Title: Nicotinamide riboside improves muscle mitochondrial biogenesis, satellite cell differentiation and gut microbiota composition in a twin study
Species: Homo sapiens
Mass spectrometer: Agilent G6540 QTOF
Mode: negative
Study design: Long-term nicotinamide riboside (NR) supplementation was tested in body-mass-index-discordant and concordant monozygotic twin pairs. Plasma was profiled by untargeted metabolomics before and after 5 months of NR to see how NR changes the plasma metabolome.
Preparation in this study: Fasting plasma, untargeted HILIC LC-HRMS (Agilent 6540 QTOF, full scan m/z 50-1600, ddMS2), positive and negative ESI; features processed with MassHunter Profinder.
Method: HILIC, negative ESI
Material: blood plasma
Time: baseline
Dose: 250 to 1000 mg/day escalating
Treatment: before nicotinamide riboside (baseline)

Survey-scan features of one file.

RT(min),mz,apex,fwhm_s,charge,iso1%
11.54,637.000,1.8e3,34,-,-
11.54,258.999,1.8e3,13,-,-
11.55,664.998,1.9e3,51,-,-
11.56,352.990,1.9e3,27,-,-
11.56,292.989,1.8e3,39,-,-
11.57,590.995,1.8e3,69,-,-
11.59,376.990,2.7e3,69,-,-
11.59,522.999,1.9e3,5,-,-
11.61,280.984,2.0e3,7,-,-
11.61,354.993,1.9e3,62,-,-
11.62,314.990,2.4e3,64,-,-
11.63,685.000,2.1e3,53,-,-
11.63,442.993,1.9e3,49,-,-
11.64,604.997,2.1e3,75,-,-
11.64,488.997,1.9e3,10,-,-
11.64,410.994,1.8e3,53,-,-
11.64,274.990,1.8e3,14,-,-
11.64,346.991,1.8e3,4,-,-
11.65,322.994,1.9e3,35,-,-
11.65,380.992,1.8e3,8,-,-
11.66,464.997,2.2e3,65,-,-
11.66,530.996,1.9e3,26,-,-
11.66,500.990,1.8e3,4,-,-
11.67,306.996,1.9e3,29,-,-
11.70,480.995,2.0e3,24,-,-
11.70,430.995,1.9e3,23,-,-
11.70,414.996,1.8e3,42,-,-
11.71,400.992,2.3e3,53,-,-
11.71,648.999,1.9e3,81,-,-
11.71,679.000,1.8e3,85,-,-
11.73,226.994,2.4e3,53,-,-
11.73,246.983,2.0e3,5,-,-
11.74,396.993,2.3e3,91,-,-
11.75,424.991,2.3e3,70,-,-
11.75,524.995,2.3e3,65,-,-
11.75,256.988,2.0e3,64,-,-
11.76,500.995,1.9e3,11,-,-
11.80,276.993,2.9e3,98,-,-
11.80,386.991,2.5e3,81,-,-
11.80,733.004,1.8e3,5,-,-
11.83,556.995,2.1e3,36,-,-
11.83,404.996,2.0e3,73,-,-
11.83,336.991,1.9e3,20,-,-
11.85,324.990,2.2e3,7,-,-
11.85,558.992,2.0e3,31,-,-
11.86,250.994,1.8e3,31,-,-
11.87,438.995,2.3e3,54,-,-
11.87,330.989,1.8e3,10,-,-
11.88,334.991,2.1e3,61,-,-
11.90,614.997,1.8e3,68,-,-
11.92,534.995,1.8e3,40,-,-
11.93,352.992,2.2e3,30,-,-
11.93,500.994,2.0e3,28,-,-
11.94,598.997,2.0e3,62,-,-
11.95,470.995,2.0e3,65,-,-
11.96,532.993,2.0e3,20,-,-
11.96,588.995,2.0e3,72,-,-
11.97,454.996,2.0e3,34,-,-
11.97,520.995,1.9e3,69,-,-
11.98,320.996,1.8e3,23,-,-
12.00,464.996,2.2e3,15,-,-
12.00,372.996,2.0e3,16,-,-
12.01,341.001,2.2e3,12,-,-
12.04,488.992,1.9e3,57,-,-
12.04,604.994,1.9e3,8,-,-
12.04,680.999,1.8e3,75,-,-
12.05,348.994,1.8e3,93,-,-
12.08,452.994,2.2e3,66,-,-
12.08,510.995,1.9e3,43,-,-
12.08,655.000,1.9e3,17,-,-
12.09,584.996,1.9e3,34,-,-
12.09,564.997,1.8e3,10,-,-
12.10,686.997,1.9e3,8,-,-
12.11,382.995,1.8e3,34,-,-
12.11,296.993,1.8e3,6,-,-
12.14,498.996,1.9e3,89,-,-
12.16,306.994,1.9e3,6,-,-
12.17,468.992,2.0e3,40,-,-
12.18,464.999,2.0e3,9,-,-
12.18,618.999,1.8e3,72,-,-
12.19,356.996,2.4e3,5,-,-
12.19,484.992,2.3e3,5,-,-
12.19,378.994,1.9e3,68,-,-
12.20,462.994,1.8e3,34,-,-
12.22,442.992,1.9e3,8,-,-
12.22,564.993,1.8e3,12,-,-
12.24,340.993,2.2e3,21,-,-
12.24,392.992,2.0e3,12,-,-
12.24,259.001,1.8e3,3,-,-
12.25,488.994,1.8e3,13,-,-
12.26,370.996,1.8e3,48,-,-
12.26,316.991,1.8e3,26,-,-
12.31,398.996,1.8e3,73,-,-
12.34,496.996,2.1e3,93,-,-
12.34,619.000,1.9e3,6,-,-
12.38,464.995,1.8e3,9,-,-
12.42,336.992,2.1e3,32,-,-
12.42,452.994,2.1e3,15,-,-
12.43,334.991,2.1e3,14,-,-
12.43,537.001,1.8e3,4,-,-
